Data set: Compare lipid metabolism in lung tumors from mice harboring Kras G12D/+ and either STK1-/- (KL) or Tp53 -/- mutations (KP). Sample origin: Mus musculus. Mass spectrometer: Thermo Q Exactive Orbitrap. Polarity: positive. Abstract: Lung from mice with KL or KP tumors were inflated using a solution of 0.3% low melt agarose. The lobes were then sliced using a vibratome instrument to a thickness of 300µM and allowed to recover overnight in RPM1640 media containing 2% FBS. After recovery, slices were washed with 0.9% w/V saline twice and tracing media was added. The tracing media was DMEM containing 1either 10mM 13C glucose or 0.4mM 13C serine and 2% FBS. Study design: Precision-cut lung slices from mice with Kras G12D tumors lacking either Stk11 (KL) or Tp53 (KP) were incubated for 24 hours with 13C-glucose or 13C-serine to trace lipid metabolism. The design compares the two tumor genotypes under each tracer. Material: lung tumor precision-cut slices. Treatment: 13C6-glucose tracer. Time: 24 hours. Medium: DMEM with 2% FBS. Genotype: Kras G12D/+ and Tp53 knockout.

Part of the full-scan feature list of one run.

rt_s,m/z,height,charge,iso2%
908,1455.367,1.1e6,1,78
908,1554.378,9.6e5,-,-
908,684.758,7.9e5,-,-
908,664.691,7.1e6,1,107
908,646.681,6.6e6,1,-
908,668.704,6.3e6,1,81
908,662.684,6.0e6,1,-
908,614.623,5.4e6,1,22
908,644.674,5.3e6,1,-
908,652.700,3.6e6,1,-
908,688.600,1.8e6,1,-
908,658.721,1.7e6,-,-
908,662.734,1.7e6,-,-
908,679.741,1.3e6,-,-
908,659.724,1.2e6,-,-
908,602.623,8.9e5,1,-
908,748.613,8.0e5,1,-
908,757.702,7.9e5,-,-
909,640.661,4.7e6,1,92
909,1477.348,2.5e6,1,-
909,680.744,1.9e6,1,87
909,678.738,1.8e6,-,-
909,660.727,1.7e6,-,-
909,1532.397,1.7e6,1,74
909,1509.413,1.3e6,-,-
909,664.741,1.1e6,-,-
909,1627.477,8.1e5,-,-
909,608.634,2.1e6,-,-
909,677.735,1.1e6,-,-
911,709.692,3.0e6,-,-
911,663.737,8.0e5,-,-
911,880.760,9.3e5,-,-
912,556.530,6.5e6,1,9
912,716.634,2.2e6,1,-
912,858.791,2.1e6,-,-
912,817.714,1.5e6,-,-
912,609.637,1.2e6,-,-
912,1474.979,1.1e6,1,-
912,509.493,9.4e5,-,-
913,1491.007,9.4e5,1,55
914,859.795,1.2e6,-,-
914,880.776,8.9e5,-,-
914,1032.895,8.0e5,-,-
914,583.566,3.2e6,1,-
914,698.642,2.0e6,1,29
914,662.663,8.8e5,-,-
915,808.776,7.3e6,-,-
915,849.705,4.4e6,1,37
915,1471.962,3.8e6,1,60
915,565.555,3.0e6,1,-
915,1353.371,2.3e6,1,39
915,1350.372,2.0e6,1,-
915,1002.847,1.6e6,1,-
915,810.782,1.1e6,-,-
916,1026.848,8.7e5,1,-
917,1352.372,2.6e6,-,-
917,832.669,2.0e6,1,-
918,871.750,6.1e6,-,-
918,535.509,1.4e6,-,-
918,855.725,1.2e6,-,-
918,563.540,9.4e5,-,-
918,832.775,6.5e6,-,-
918,809.779,3.9e6,-,-
918,834.781,1.6e6,-,-
919,908.806,2.6e6,1,22
919,904.775,2.2e6,-,-
919,919.716,1.5e6,-,-
919,855.766,1.1e6,-,-
919,791.748,9.7e5,1,-
919,922.310,8.6e5,-,-
919,903.741,6.5e6,-,-
919,847.740,3.9e6,-,-
919,952.775,3.7e6,-,-
919,872.752,2.3e6,-,-
919,817.714,1.2e6,-,-
919,1023.821,1.1e6,-,-
919,981.865,9.8e5,-,-
919,854.761,9.3e5,-,-
919,920.311,9.2e5,-,-
919,921.312,8.6e5,-,-
920,833.779,4.9e6,-,-
920,921.755,4.5e6,-,-
920,1040.770,1.7e6,1,35
922,904.744,3.8e6,-,-
922,918.745,3.7e6,-,-
922,953.779,2.3e6,1,-
922,924.704,1.3e6,1,37
922,610.576,1.2e6,-,-
922,851.753,1.1e6,-,-
922,921.694,1.1e6,-,-
922,647.558,8.4e5,-,-
922,607.566,7.8e6,1,11
922,642.603,4.3e6,1,14
922,1417.994,1.0e6,-,-
923,810.754,1.3e6,1,-
923,918.823,1.2e6,1,48
923,1399.964,1.0e6,-,-
923,837.731,8.1e5,-,-
924,537.524,8.6e6,1,8
924,897.731,3.3e6,-,-
924,980.864,1.2e6,-,-
924,875.721,3.7e6,-,-
924,699.678,2.9e6,-,-
924,647.459,2.7e6,1,-
924,579.535,2.4e6,-,-
924,914.817,2.1e6,-,-
924,609.524,1.5e6,-,-
924,1416.991,1.3e6,-,-
924,817.715,1.2e6,-,-
924,1400.968,1.0e6,1,-
924,850.689,9.1e5,-,-
924,847.679,8.5e5,-,-
925,887.746,8.3e6,1,22
925,865.765,4.4e6,1,19
925,906.812,1.8e6,-,-
925,636.657,1.4e6,1,-
925,656.582,1.3e6,1,42
926,781.459,2.8e6,1,-
926,700.681,1.3e6,1,-
926,865.805,1.3e6,-,-
926,1735.570,1.0e6,-,-
926,882.762,6.4e6,-,-
926,634.650,5.5e6,-,-
926,885.800,4.9e6,-,-
926,944.760,3.4e6,-,-
926,605.550,1.5e6,1,-
927,583.566,7.3e6,1,9
927,869.736,6.5e6,-,-
927,903.719,1.2e6,1,-
927,907.816,1.1e6,-,-
927,659.593,8.5e5,-,-
927,600.592,6.2e6,1,10
927,947.770,3.7e6,-,-
927,603.535,2.6e6,1,-
927,864.802,2.3e6,-,-
927,580.538,8.8e5,-,-
927,638.664,7.9e5,-,-
928,879.763,1.9e6,-,-
928,1736.573,1.4e6,-,-
928,950.719,1.1e6,1,-
929,907.842,7.3e6,-,-
929,787.746,3.6e6,-,-
929,898.733,2.1e6,-,-
929,955.852,2.0e6,-,-
929,957.859,1.4e6,-,-
929,960.802,1.3e6,-,-
929,790.694,1.1e6,-,-
929,664.660,2.2e6,-,-
930,829.746,2.8e6,-,-
930,880.761,1.0e6,-,-
930,947.709,8.7e5,-,-
931,915.820,1.2e6,-,-
931,1475.996,9.9e5,-,-
931,1533.410,8.6e5,1,81
931,702.676,8.1e5,1,-
932,686.774,1.6e6,1,45
932,784.733,1.3e6,-,-
932,951.744,1.0e6,1,-
932,949.737,8.4e5,1,-
933,664.700,8.2e6,1,-
933,660.687,7.9e6,1,94
933,670.721,7.1e6,1,74
933,674.734,3.8e6,1,86
933,682.761,3.5e6,1,78
933,878.761,2.6e6,-,-
933,1304.313,8.5e5,1,91
933,966.754,5.9e6,1,36
933,678.747,4.0e6,1,102
933,635.653,2.9e6,-,-
933,845.749,2.7e6,1,63
933,932.807,1.6e6,1,-
933,1508.399,9.6e5,1,-
933,947.730,9.5e5,-,-
933,1476.999,9.3e5,-,-
934,674.642,3.9e6,1,20
934,1493.023,1.3e6,1,47
934,677.744,1.9e6,-,-
935,828.743,4.6e6,-,-
935,946.728,1.3e6,-,-
935,1530.383,8.9e5,1,-
935,1507.396,8.2e5,-,-
935,1443.007,4.4e6,1,42
935,911.789,4.2e6,-,-
935,1425.981,4.1e6,1,41
935,696.686,2.6e6,1,-
935,573.488,2.2e6,1,-
936,1448.966,1.5e6,-,-
937,823.679,1.2e6,1,-
937,697.589,1.2e6,1,-
937,1446.016,7.9e5,-,-
937,827.753,2.1e6,-,-
937,831.766,2.0e6,-,-
937,826.690,1.5e6,-,-
937,857.749,1.3e6,-,-
937,913.668,9.1e5,-,-
938,906.839,3.5e6,-,-
938,1447.963,1.8e6,-,-
938,909.848,1.7e6,-,-
938,900.766,1.5e6,-,-
938,626.608,9.9e5,-,-
